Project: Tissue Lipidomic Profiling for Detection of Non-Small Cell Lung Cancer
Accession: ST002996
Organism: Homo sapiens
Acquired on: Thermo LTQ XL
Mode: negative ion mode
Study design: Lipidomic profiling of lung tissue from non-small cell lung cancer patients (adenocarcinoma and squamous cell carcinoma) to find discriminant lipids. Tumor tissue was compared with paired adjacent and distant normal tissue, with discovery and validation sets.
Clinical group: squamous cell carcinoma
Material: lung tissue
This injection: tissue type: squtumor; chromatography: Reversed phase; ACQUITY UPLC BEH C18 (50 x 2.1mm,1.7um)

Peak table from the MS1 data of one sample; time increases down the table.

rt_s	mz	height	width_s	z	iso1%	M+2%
971	188.0457	5.4e4	22	-	-	-
971	223.1335	5.2e4	84	-	-	-
971	121.0030	5.2e4	9	-	-	-
971	124.0391	4.9e4	46	-	-	-
972	139.0137	4.8e4	17	-	-	-
973	212.8490	1.4e5	39	-	-	-
973	176.8582	1.1e5	28	-	-	-
973	143.0351	8.9e4	14	-	-	-
973	181.0045	5.3e4	26	-	-	-
974	121.0282	4.5e5	83	-	-	-
974	179.8560	5.7e4	32	-	-	-
974	126.9086	4.9e4	10	-	-	-
974	103.0386	4.8e4	28	-	-	-
978	182.8607	9.7e4	35	-	-	-
978	209.8491	9.2e4	37	-	-	-
978	182.8558	9.1e4	44	-	-	-
978	180.8550	6.1e4	37	-	-	-
978	181.1377	5.6e4	37	-	-	-
978	221.0462	5.0e4	31	-	-	-
979	180.8586	2.1e5	41	-	-	-
979	174.8600	1.4e5	34	-	-	-
979	423.3272	8.4e4	59	1	39	-
979	132.8666	7.3e4	46	-	-	-
979	139.0501	5.8e4	96	-	-	-
979	149.9934	5.1e4	84	-	-	-
979	285.2071	4.6e4	19	-	-	-
980	179.8593	1.1e5	28	-	-	-
980	442.1207	5.4e4	17	-	-	-
981	501.9507	1.5e5	35	-	-	-
981	145.0858	4.9e4	17	-	-	-
982	116.0241	2.4e5	107	-	-	-
982	236.1051	1.3e5	108	-	-	-
982	208.8481	8.5e4	35	-	-	-
982	700.9087	8.2e4	49	-	-	-
982	201.8012	5.1e4	20	-	-	-
982	164.9263	5.0e4	12	-	-	-
983	195.8102	2.7e5	28	-	-	-
983	368.2679	7.4e4	53	-	-	-
983	160.8410	7.3e4	31	-	-	-
983	1136.9005	7.3e4	9	1	79	-
983	211.8496	7.2e4	41	-	-	-
984	311.2018	7.4e4	68	-	-	-
984	162.8380	6.9e4	37	-	-	-
984	325.2175	5.6e4	51	-	-	-
984	381.0987	5.5e4	56	-	-	-
984	233.9302	4.6e4	53	-	-	-
986	181.0791	1.6e5	53	-	-	-
986	163.0251	1.1e5	43	-	-	-
986	429.9972	9.5e4	42	-	-	-
986	190.0614	4.8e4	27	-	-	-
987	724.9109	7.3e4	129	-	-	-
987	112.9882	6.8e4	7	-	-	-
988	214.8509	6.0e4	39	-	-	-
988	406.1207	4.6e4	20	-	-	-
989	197.8072	3.2e5	34	-	-	-
989	305.9368	3.1e5	39	-	-	-
989	199.8043	2.0e5	23	-	-	-
989	181.0783	1.8e5	50	-	-	-
989	503.9476	1.1e5	35	-	-	-
989	429.1251	8.5e4	39	-	-	-
989	126.9089	6.5e4	17	-	-	-
989	151.0390	6.1e4	31	-	-	-
989	191.0453	5.3e4	17	-	-	-
989	184.8626	4.7e4	9	-	-	-
989	126.0296	4.6e4	39	-	-	-
989	343.9106	4.6e4	8	-	-	-
990	139.0058	4.1e5	52	-	-	-
990	465.9738	1.9e5	51	-	-	-
990	112.9885	8.2e4	21	-	-	-
990	736.1370	7.5e4	39	-	-	-
990	219.0519	7.4e4	32	-	-	-
990	126.8988	5.8e4	22	-	-	-
990	263.9850	4.8e4	17	-	-	-
990	289.0557	4.8e4	20	-	-	-
990	220.8769	4.7e4	7	-	-	-
991	212.0459	5.0e4	12	-	-	-
991	200.0458	4.9e4	15	-	-	-
991	183.0039	4.6e4	28	-	-	-
993	307.9338	1.7e5	51	-	-	-
993	144.9906	7.1e4	14	-	-	-
993	139.0136	5.5e4	5	-	-	-
993	321.2106	5.2e4	23	-	-	-
994	269.9599	1.9e5	46	-	-	-
994	176.8252	1.2e5	52	-	-	-
994	197.8514	8.8e4	38	-	-	-
994	164.0455	7.3e4	32	-	-	-
994	151.0502	4.9e4	23	-	-	-
995	467.9708	1.3e5	41	-	-	-
995	707.1841	8.2e4	30	-	-	-
995	235.0622	7.4e4	96	-	-	-
995	193.0510	5.3e4	7	-	-	-
996	143.0350	7.6e4	41	-	-	-
996	666.0601	5.2e4	21	-	-	-
996	202.0615	5.0e4	13	-	-	-
997	407.1689	7.2e4	59	-	-	-
997	249.1147	5.5e4	84	-	-	-
997	355.9937	5.2e4	12	-	-	-
997	144.9222	5.0e4	41	-	-	-
997	582.5098	4.7e4	29	-	-	-
998	173.8304	8.5e4	46	-	-	-
